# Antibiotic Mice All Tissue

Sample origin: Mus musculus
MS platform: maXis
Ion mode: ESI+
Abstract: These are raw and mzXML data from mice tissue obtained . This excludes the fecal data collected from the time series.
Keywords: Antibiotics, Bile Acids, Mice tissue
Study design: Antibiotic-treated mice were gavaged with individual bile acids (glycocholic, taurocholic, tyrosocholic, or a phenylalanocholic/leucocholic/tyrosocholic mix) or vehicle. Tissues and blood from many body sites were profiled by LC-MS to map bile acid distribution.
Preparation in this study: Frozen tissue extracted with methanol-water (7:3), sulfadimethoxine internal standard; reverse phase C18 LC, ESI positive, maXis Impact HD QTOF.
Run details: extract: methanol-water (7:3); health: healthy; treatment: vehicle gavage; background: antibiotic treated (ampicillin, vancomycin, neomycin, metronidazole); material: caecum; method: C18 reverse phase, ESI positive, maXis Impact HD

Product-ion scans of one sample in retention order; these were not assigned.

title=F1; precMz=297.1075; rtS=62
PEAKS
- m=91.055 h=4.4
- m=95.049 h=5.9
- m=107.057 h=4.8
- m=110.040 h=3.4
- m=117.071 h=5.8
- m=118.065 h=3.3
- m=119.047 h=12.6
- m=121.055 h=8.3
- m=123.046 h=18.1
- m=124.044 h=4.2
- m=135.029 h=4.9
- m=136.039 h=3.8
- m=136.075 h=23.7
- m=138.053 h=3.8
- m=139.054 h=3.7
- m=147.041 h=5.2
- m=149.048 h=22.5
- m=152.057 h=4.8
- m=153.038 h=11.6
- m=166.073 h=100.0
- m=167.055 h=10.1
- m=181.004 h=3.3
- m=187.084 h=4.4
- m=194.043 h=3.8
- m=209.096 h=4.2
- m=236.072 h=3.3
- m=252.129 h=5.9

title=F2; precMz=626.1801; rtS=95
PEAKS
- m=116.074 h=9.2
- m=124.036 h=5.4
- m=188.073 h=17.8
- m=189.070 h=9.9
- m=193.048 h=5.2
- m=200.983 h=6.3
- m=204.085 h=4.7
- m=205.093 h=10.2
- m=206.100 h=7.2
- m=247.128 h=8.4
- m=248.988 h=4.6
- m=250.056 h=4.7
- m=329.960 h=6.1
- m=331.963 h=4.9
- m=351.961 h=5.2
- m=384.235 h=4.5
- m=393.963 h=4.8
- m=413.966 h=6.7
- m=415.998 h=5.1
- m=424.166 h=5.1
- m=540.017 h=13.2
- m=541.007 h=14.9
- m=542.013 h=6.4
- m=559.010 h=5.6
- m=622.029 h=18.4
- m=622.955 h=8.4
- m=623.034 h=100.0
- m=624.031 h=44.1

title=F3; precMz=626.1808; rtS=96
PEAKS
- m=138.053 h=6.9
- m=149.015 h=6.5
- m=159.078 h=6.9
- m=185.943 h=5.1
- m=188.074 h=19.7
- m=202.050 h=5.8
- m=203.080 h=6.7
- m=205.095 h=5.3
- m=228.137 h=9.0
- m=261.094 h=8.5
- m=267.945 h=4.9
- m=274.931 h=7.5
- m=324.059 h=5.2
- m=357.163 h=5.0
- m=364.109 h=18.7
- m=393.963 h=5.4
- m=394.971 h=5.8
- m=455.992 h=7.3
- m=475.990 h=6.1
- m=477.011 h=6.1
- m=477.995 h=15.6
- m=478.979 h=6.1
- m=540.005 h=5.4
- m=541.014 h=20.3
- m=559.007 h=5.6
- m=622.033 h=31.9
- m=623.031 h=100.0
- m=624.035 h=33.7

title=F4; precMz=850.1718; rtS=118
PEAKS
- m=186.083 h=5.4
- m=199.135 h=5.8
- m=204.086 h=4.7
- m=229.154 h=100.0
- m=230.159 h=13.0
- m=231.171 h=14.0
- m=256.079 h=5.0
- m=281.152 h=4.6
- m=362.167 h=4.6
- m=622.018 h=5.7

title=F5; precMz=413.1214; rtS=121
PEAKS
- m=88.039 h=5.4
- m=97.029 h=9.9
- m=118.039 h=4.7
- m=119.037 h=12.5
- m=120.998 h=5.7
- m=121.087 h=4.5
- m=130.053 h=15.0
- m=132.077 h=8.9
- m=136.062 h=100.0
- m=137.065 h=5.7
- m=149.068 h=5.2
- m=150.067 h=5.0
- m=150.988 h=4.9
- m=157.081 h=7.6
- m=159.088 h=15.5
- m=162.023 h=15.5
- m=185.055 h=4.7
- m=189.045 h=4.7
- m=193.066 h=5.4
- m=194.060 h=8.6
- m=198.115 h=5.6
- m=200.052 h=4.5
- m=226.191 h=5.5
- m=243.145 h=5.0
- m=248.015 h=4.7
- m=278.974 h=4.8
- m=282.104 h=6.1
- m=327.135 h=4.6

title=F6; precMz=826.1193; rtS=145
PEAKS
- m=138.053 h=3.2
- m=188.070 h=51.7
- m=189.012 h=3.2
- m=189.074 h=6.4
- m=204.088 h=7.3
- m=205.096 h=23.0
- m=366.140 h=6.1
- m=622.030 h=100.0
- m=623.041 h=12.8

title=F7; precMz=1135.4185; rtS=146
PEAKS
- m=93.010 h=4.0
- m=138.056 h=5.0
- m=204.084 h=24.5
- m=205.100 h=7.2
- m=265.090 h=4.6
- m=274.050 h=5.5
- m=274.091 h=93.4
- m=275.096 h=14.9
- m=292.102 h=100.0
- m=293.105 h=19.8
- m=322.143 h=4.1
- m=325.110 h=6.2
- m=366.137 h=68.7
- m=367.139 h=12.0
- m=440.192 h=4.3
- m=454.154 h=10.4
- m=528.191 h=8.4
- m=581.244 h=5.2
- m=657.235 h=59.7
- m=658.140 h=4.8
- m=658.252 h=10.6
- m=659.239 h=5.9
- m=690.249 h=3.9
- m=770.296 h=4.8
- m=887.647 h=5.1
- m=893.336 h=4.5
- m=1078.388 h=5.2
- m=1081.732 h=5.6

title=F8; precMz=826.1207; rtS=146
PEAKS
- m=188.069 h=63.0
- m=189.073 h=10.2
- m=204.087 h=5.8
- m=205.096 h=25.1
- m=622.030 h=100.0
- m=623.036 h=17.3
- m=624.036 h=3.5

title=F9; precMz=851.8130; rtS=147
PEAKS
- m=121.033 h=6.5
- m=138.054 h=18.6
- m=163.058 h=10.6
- m=167.032 h=8.2
- m=168.068 h=16.4
- m=179.030 h=7.6
- m=184.062 h=4.5
- m=186.075 h=13.8
- m=197.045 h=7.1
- m=204.086 h=69.6
- m=205.090 h=7.9
- m=206.087 h=5.5
- m=229.153 h=7.2
- m=231.171 h=5.7
- m=256.083 h=4.9
- m=274.091 h=100.0
- m=275.094 h=14.4
- m=292.104 h=62.2
- m=293.103 h=13.7
- m=366.139 h=69.8
- m=367.143 h=10.3
- m=368.146 h=4.5
- m=454.151 h=11.3
- m=528.189 h=9.7
- m=569.217 h=5.3
- m=657.233 h=9.2
- m=658.228 h=7.9
- m=822.293 h=6.0

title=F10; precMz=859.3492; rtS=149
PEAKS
- m=126.057 h=6.2
- m=145.049 h=7.5
- m=163.061 h=54.5
- m=168.063 h=18.3
- m=173.092 h=17.1
- m=186.076 h=14.0
- m=204.086 h=100.0
- m=205.092 h=12.7
- m=274.088 h=4.5
- m=274.140 h=10.7
- m=325.113 h=20.0
- m=366.140 h=47.0
- m=367.147 h=10.7
- m=431.209 h=8.3
- m=454.213 h=13.6
- m=454.718 h=4.5
- m=501.267 h=12.5
- m=502.276 h=3.9
- m=528.194 h=25.4
- m=532.269 h=9.9
- m=535.247 h=7.9
- m=657.239 h=3.8
- m=690.238 h=9.1
- m=704.235 h=3.9
- m=704.346 h=43.7
- m=705.358 h=20.9
- m=706.357 h=7.9
- m=852.292 h=4.4

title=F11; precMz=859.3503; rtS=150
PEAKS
- m=127.041 h=4.0
- m=138.055 h=4.6
- m=145.049 h=14.6
- m=163.060 h=58.6
- m=164.066 h=4.1
- m=168.068 h=10.8
- m=173.092 h=26.2
- m=186.078 h=7.7
- m=204.086 h=100.0
- m=205.090 h=12.6
- m=274.140 h=9.5
- m=325.114 h=18.0
- m=366.139 h=47.0
- m=367.146 h=5.2
- m=454.218 h=17.1
- m=454.715 h=7.8
- m=501.269 h=6.1
- m=528.192 h=19.3
- m=532.261 h=11.4
- m=533.267 h=3.9
- m=535.249 h=11.1
- m=535.744 h=4.5
- m=616.274 h=3.9
- m=690.239 h=13.0
- m=704.345 h=77.5
- m=705.353 h=29.2
- m=706.348 h=7.9
- m=852.298 h=6.2

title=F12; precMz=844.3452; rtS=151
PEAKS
- m=126.057 h=9.4
- m=127.039 h=6.0
- m=138.056 h=5.5
- m=145.049 h=9.9
- m=163.060 h=61.6
- m=164.058 h=4.8
- m=168.066 h=8.8
- m=173.092 h=43.2
- m=174.098 h=7.7
- m=186.078 h=18.6
- m=204.086 h=100.0
- m=205.083 h=5.7
- m=274.141 h=7.2
- m=295.105 h=20.5
- m=301.181 h=5.6
- m=325.115 h=16.6
- m=366.138 h=51.1
- m=417.197 h=4.8
- m=418.047 h=4.8
- m=431.206 h=7.7
- m=457.235 h=6.4
- m=501.259 h=12.7
- m=528.194 h=10.7
- m=704.246 h=4.8
- m=704.349 h=52.5
- m=705.346 h=24.5
- m=706.359 h=9.0
- m=822.305 h=7.3

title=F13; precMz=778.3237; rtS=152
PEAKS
- m=85.030 h=3.1
- m=126.056 h=6.7
- m=127.040 h=3.9
- m=138.056 h=9.7
- m=145.052 h=10.5
- m=163.060 h=25.1
- m=164.066 h=4.0
- m=168.066 h=16.6
- m=173.092 h=28.3
- m=186.074 h=7.9
- m=204.086 h=100.0
- m=205.089 h=7.5
- m=274.137 h=9.7
- m=325.111 h=3.8
- m=329.182 h=4.9
- m=366.138 h=25.4
- m=367.143 h=3.6
- m=431.210 h=9.0
- m=454.219 h=3.8
- m=501.276 h=8.4
- m=528.193 h=5.6
- m=532.260 h=16.0
- m=533.268 h=4.1
- m=690.240 h=3.5
- m=704.346 h=36.1
- m=705.355 h=16.3

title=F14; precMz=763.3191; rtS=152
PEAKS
- m=126.056 h=5.7
- m=127.042 h=5.3
- m=133.053 h=3.9
- m=138.056 h=14.0
- m=145.051 h=14.6
- m=163.060 h=34.6
- m=168.067 h=14.4
- m=173.091 h=22.5
- m=186.072 h=9.4
- m=204.084 h=100.0
- m=205.089 h=10.6
- m=274.141 h=6.7
- m=275.140 h=3.2
- m=295.099 h=6.8
- m=325.107 h=6.0
- m=329.184 h=4.8
- m=366.137 h=26.7
- m=407.170 h=4.4
- m=431.214 h=8.4
- m=432.219 h=3.3
- m=454.213 h=5.6
- m=501.259 h=4.7
- m=502.274 h=4.9
- m=532.265 h=8.3
- m=690.245 h=3.4
- m=704.348 h=44.8
- m=705.345 h=15.8

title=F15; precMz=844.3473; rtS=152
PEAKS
- m=127.039 h=4.3
- m=138.053 h=5.8
- m=145.050 h=12.7
- m=163.060 h=37.9
- m=164.061 h=4.1
- m=168.062 h=6.6
- m=173.092 h=22.2
- m=186.084 h=5.1
- m=204.087 h=100.0
- m=205.089 h=5.4
- m=241.073 h=6.8
- m=274.143 h=5.5
- m=295.098 h=7.6
- m=325.107 h=18.3
- m=366.137 h=35.4
- m=367.142 h=7.3
- m=368.156 h=5.5
- m=454.152 h=4.5
- m=454.220 h=6.7
- m=501.276 h=5.8
- m=528.185 h=12.4
- m=529.187 h=6.0
- m=532.258 h=9.6
- m=690.251 h=4.7
- m=704.347 h=44.1
- m=705.354 h=11.1
- m=706.353 h=7.7
- m=735.341 h=6.0

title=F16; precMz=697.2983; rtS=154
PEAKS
- m=126.055 h=16.6
- m=127.045 h=9.2
- m=138.053 h=9.8
- m=163.064 h=21.2
- m=168.066 h=24.7
- m=173.049 h=9.6
- m=173.090 h=26.5
- m=186.074 h=8.7
- m=204.087 h=100.0
- m=205.087 h=14.9
- m=208.060 h=24.3
- m=270.076 h=15.2
- m=274.154 h=7.6
- m=298.072 h=18.3
- m=316.089 h=20.5
- m=324.137 h=35.4
- m=330.181 h=8.7
- m=334.091 h=16.0
- m=345.122 h=8.3
- m=352.100 h=21.0
- m=366.134 h=21.3
- m=368.122 h=31.5
- m=431.206 h=14.2
- m=496.154 h=9.3
- m=501.260 h=9.8
- m=528.200 h=8.2
- m=532.263 h=16.3
- m=533.262 h=7.4

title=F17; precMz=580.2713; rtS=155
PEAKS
- m=85.042 h=6.4
- m=116.067 h=5.7
- m=129.066 h=5.7
- m=130.049 h=6.9
- m=136.079 h=9.6
- m=169.105 h=6.0
- m=209.094 h=6.0
- m=212.113 h=6.1
- m=213.122 h=100.0
- m=214.124 h=7.8
- m=217.099 h=8.0
- m=226.028 h=7.1
- m=230.127 h=6.2
- m=235.097 h=9.3
- m=237.117 h=8.1
- m=239.124 h=6.5
- m=240.021 h=5.8
- m=240.103 h=14.0
- m=241.105 h=8.7
- m=257.121 h=11.8
- m=292.131 h=7.8
- m=293.117 h=6.2
- m=321.200 h=5.8
- m=324.155 h=6.2
- m=368.156 h=17.1
- m=369.171 h=8.5
- m=449.243 h=6.8
- m=462.172 h=6.3

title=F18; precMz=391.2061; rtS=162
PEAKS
- m=86.098 h=7.8
- m=128.108 h=5.6
- m=138.054 h=9.6
- m=144.104 h=6.3
- m=150.093 h=23.1
- m=158.065 h=5.4
- m=162.990 h=5.6
- m=164.109 h=18.5
- m=168.104 h=6.9
- m=170.086 h=5.5
- m=170.114 h=10.3
- m=184.069 h=6.2
- m=185.056 h=5.6
- m=197.130 h=6.2
- m=198.109 h=7.3
- m=199.113 h=7.4
- m=212.123 h=25.7
- m=216.124 h=15.7
- m=230.137 h=100.0
- m=231.140 h=9.3
- m=232.154 h=5.5
- m=244.113 h=5.5
- m=291.091 h=5.7
- m=292.142 h=6.3
- m=307.130 h=5.6
- m=307.164 h=13.2
- m=309.178 h=7.8
- m=355.183 h=9.0

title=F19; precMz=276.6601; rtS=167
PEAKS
- m=86.099 h=19.3
- m=116.072 h=20.5
- m=118.068 h=15.4
- m=130.064 h=14.6
- m=130.101 h=20.5
- m=136.076 h=100.0
- m=141.067 h=11.0
- m=146.059 h=11.2
- m=147.090 h=9.0
- m=156.075 h=15.3
- m=158.093 h=12.6
- m=159.094 h=15.4
- m=160.073 h=8.0
- m=162.059 h=9.1
- m=166.096 h=7.7
- m=174.093 h=14.0
- m=175.119 h=73.1
- m=176.107 h=9.6
- m=184.074 h=10.6
- m=192.100 h=12.0
- m=193.097 h=15.4
- m=202.084 h=21.3
- m=206.095 h=11.1
- m=219.117 h=11.3
- m=231.105 h=8.9
- m=237.123 h=29.5
- m=258.043 h=9.5
- m=258.121 h=8.1

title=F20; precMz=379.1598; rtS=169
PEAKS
- m=110.073 h=16.7
- m=120.082 h=7.8
- m=124.020 h=7.2
- m=136.072 h=7.1
- m=146.052 h=6.0
- m=149.110 h=10.6
- m=157.075 h=5.9
- m=159.079 h=6.7
- m=162.053 h=8.1
- m=180.072 h=8.9
- m=202.055 h=6.4
- m=203.089 h=7.5
- m=204.087 h=9.2
- m=216.086 h=100.0
- m=217.094 h=10.0
- m=218.105 h=16.8
- m=224.099 h=5.9
- m=228.089 h=6.1
- m=230.098 h=7.3
- m=231.132 h=6.1
- m=240.089 h=37.5
- m=242.099 h=7.2
- m=244.082 h=11.7
- m=246.096 h=23.2
- m=247.104 h=7.4
- m=283.095 h=7.1
- m=286.045 h=7.0
- m=286.094 h=19.0

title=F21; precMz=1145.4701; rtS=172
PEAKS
- m=177.025 h=4.4
- m=177.051 h=4.5
- m=186.071 h=4.5
- m=204.086 h=4.0
- m=225.122 h=3.4
- m=233.146 h=14.7
- m=247.034 h=3.4
- m=310.186 h=3.4
- m=366.135 h=4.0
- m=479.251 h=4.6
- m=497.260 h=100.0
- m=498.175 h=4.7
- m=498.265 h=25.6
- m=499.226 h=4.5
- m=499.264 h=5.1
- m=539.257 h=6.0
- m=602.180 h=4.0
- m=623.299 h=4.6
- m=657.224 h=5.4
- m=659.309 h=21.5
- m=660.314 h=8.1
- m=821.373 h=23.3
- m=822.369 h=11.4
- m=823.376 h=4.2
- m=983.426 h=8.4
- m=984.422 h=3.5
- m=1094.226 h=4.4
- m=1145.463 h=12.4

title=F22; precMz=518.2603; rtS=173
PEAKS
- m=102.046 h=9.4
- m=116.072 h=8.5
- m=126.053 h=14.1
- m=130.052 h=14.5
- m=146.059 h=8.6
- m=147.114 h=7.8
- m=162.055 h=12.5
- m=165.065 h=9.4
- m=175.052 h=7.3
- m=175.121 h=8.7
- m=181.098 h=47.0
- m=182.101 h=11.5
- m=184.074 h=14.2
- m=195.110 h=13.6
- m=202.092 h=7.3
- m=209.054 h=6.8
- m=209.092 h=71.5
- m=213.124 h=100.0
- m=214.130 h=9.6
- m=215.097 h=6.9
- m=216.093 h=9.1
- m=222.059 h=8.5
- m=231.104 h=7.3
- m=244.119 h=9.1
- m=256.090 h=7.6
- m=306.139 h=8.7
- m=310.176 h=68.1
- m=311.188 h=7.4

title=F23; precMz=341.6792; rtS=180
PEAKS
- m=86.097 h=20.2
- m=102.061 h=6.0
- m=110.072 h=100.0
- m=111.075 h=15.2
- m=166.062 h=6.0
- m=177.060 h=10.0
- m=181.111 h=8.1
- m=187.104 h=7.6
- m=201.123 h=7.9
- m=207.081 h=7.9
- m=212.096 h=7.9
- m=221.103 h=17.4
- m=229.112 h=11.5
- m=235.083 h=8.3
- m=246.141 h=8.9
- m=249.099 h=11.4
- m=250.080 h=6.5
- m=252.110 h=13.3
- m=253.089 h=15.8
- m=261.097 h=6.2
- m=267.108 h=14.8
- m=270.114 h=5.8
- m=288.111 h=6.7
- m=289.109 h=6.1
- m=306.118 h=25.0
- m=307.123 h=6.3
- m=324.105 h=10.6
- m=324.133 h=29.0

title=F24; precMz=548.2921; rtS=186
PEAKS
- m=106.067 h=15.9
- m=130.088 h=7.9
- m=173.134 h=7.2
- m=174.056 h=6.4
- m=175.036 h=7.3
- m=175.106 h=9.0
- m=182.115 h=8.0
- m=185.096 h=10.8
- m=189.063 h=6.4
- m=191.079 h=6.8
- m=201.124 h=100.0
- m=202.128 h=8.8
- m=203.107 h=24.1
- m=204.108 h=7.6
- m=207.070 h=9.0
- m=213.094 h=6.7
- m=213.122 h=8.5
- m=215.146 h=7.5
- m=219.135 h=12.6
- m=229.116 h=37.9
- m=231.067 h=6.5
- m=258.145 h=8.8
- m=284.158 h=8.3
- m=312.117 h=7.2
- m=312.150 h=10.5
- m=320.186 h=6.4
- m=330.169 h=7.6
- m=333.087 h=7.9

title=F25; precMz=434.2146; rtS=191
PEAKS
- m=116.072 h=7.1
- m=120.081 h=41.8
- m=126.050 h=5.6
- m=147.079 h=7.2
- m=158.098 h=15.0
- m=159.094 h=5.1
- m=175.120 h=18.1
- m=176.109 h=10.9
- m=177.102 h=5.3
- m=199.073 h=4.3
- m=201.125 h=16.1
- m=203.119 h=9.7
- m=213.127 h=5.8
- m=221.128 h=100.0
- m=222.132 h=9.0
- m=227.060 h=7.0
- m=228.108 h=4.7
- m=242.077 h=5.6
- m=245.074 h=13.5
- m=245.123 h=16.4
- m=246.131 h=4.7
- m=249.127 h=8.4
- m=250.129 h=5.0
- m=262.152 h=23.3
- m=277.121 h=6.1
- m=320.157 h=4.3
- m=375.237 h=22.4
- m=392.142 h=9.0

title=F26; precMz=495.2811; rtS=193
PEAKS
- m=107.044 h=8.5
- m=116.072 h=17.0
- m=127.039 h=8.4
- m=136.076 h=100.0
- m=147.045 h=12.3
- m=148.047 h=9.5
- m=159.090 h=10.9
- m=167.117 h=8.0
- m=175.115 h=9.4
- m=185.166 h=8.4
- m=187.120 h=7.7
- m=193.122 h=9.7
- m=194.036 h=7.1
- m=197.027 h=7.6
- m=199.064 h=7.2
- m=208.068 h=7.4
- m=213.126 h=17.1
- m=230.100 h=10.7
- m=249.097 h=7.6
- m=249.157 h=50.3
- m=261.006 h=8.0
- m=261.106 h=7.6
- m=262.139 h=8.3
- m=268.156 h=7.3
- m=270.102 h=7.5
- m=310.161 h=7.5
- m=331.153 h=7.3
- m=352.092 h=7.4

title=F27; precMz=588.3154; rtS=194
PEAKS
- m=98.063 h=6.9
- m=110.070 h=12.1
- m=120.079 h=7.0
- m=124.040 h=13.7
- m=126.057 h=14.4
- m=132.105 h=5.8
- m=137.053 h=7.6
- m=147.043 h=6.9
- m=166.062 h=43.2
- m=174.054 h=6.7
- m=184.069 h=7.5
- m=190.122 h=6.5
- m=195.116 h=10.9
- m=196.114 h=6.5
- m=199.107 h=7.0
- m=213.123 h=100.0
- m=214.122 h=11.7
- m=214.152 h=5.6
- m=233.144 h=8.1
- m=251.149 h=13.2
- m=261.111 h=6.1
- m=261.142 h=5.6
- m=268.081 h=9.1
- m=277.131 h=11.2
- m=279.145 h=27.3
- m=310.176 h=48.2
- m=311.183 h=9.4
- m=312.186 h=5.6

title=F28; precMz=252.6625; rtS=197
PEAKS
- m=84.087 h=16.6
- m=103.056 h=27.2
- m=110.074 h=10.7
- m=112.113 h=4.7
- m=115.059 h=5.3
- m=120.081 h=100.0
- m=121.090 h=8.6
- m=125.091 h=5.7
- m=130.088 h=15.6
- m=131.091 h=5.9
- m=138.075 h=5.3
- m=146.031 h=5.0
- m=146.061 h=11.7
- m=147.114 h=15.5
- m=157.025 h=5.6
- m=167.032 h=5.0
- m=178.124 h=4.9
- m=187.070 h=5.5
- m=193.131 h=5.5
- m=217.012 h=5.5
- m=217.137 h=12.5
- m=221.961 h=4.6
- m=223.053 h=4.9
- m=224.055 h=5.2
- m=225.162 h=4.6
- m=233.174 h=6.4

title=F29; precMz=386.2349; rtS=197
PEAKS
- m=86.100 h=10.2
- m=107.048 h=7.2
- m=116.069 h=14.4
- m=119.052 h=12.7
- m=129.098 h=13.8
- m=130.069 h=9.2
- m=140.070 h=8.1
- m=141.096 h=9.3
- m=146.062 h=7.5
- m=157.062 h=13.8
- m=160.076 h=18.4
- m=175.037 h=43.2
- m=176.051 h=15.5
- m=177.075 h=7.8
- m=181.133 h=10.1
- m=188.068 h=23.2
- m=189.076 h=9.7
- m=195.089 h=9.0
- m=206.080 h=40.4
- m=207.064 h=100.0
- m=208.067 h=27.2
- m=213.096 h=8.1
- m=217.118 h=10.9
- m=225.119 h=9.5
- m=227.102 h=8.4
- m=229.146 h=8.8
- m=245.140 h=9.2
- m=367.205 h=7.3

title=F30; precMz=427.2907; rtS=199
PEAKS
- m=86.095 h=3.5
- m=104.107 h=14.0
- m=125.000 h=10.4
- m=125.096 h=5.6
- m=145.031 h=3.3
- m=184.073 h=100.0
- m=185.078 h=3.7
- m=185.168 h=4.3
- m=189.111 h=3.8
- m=215.138 h=40.3
- m=216.138 h=5.7
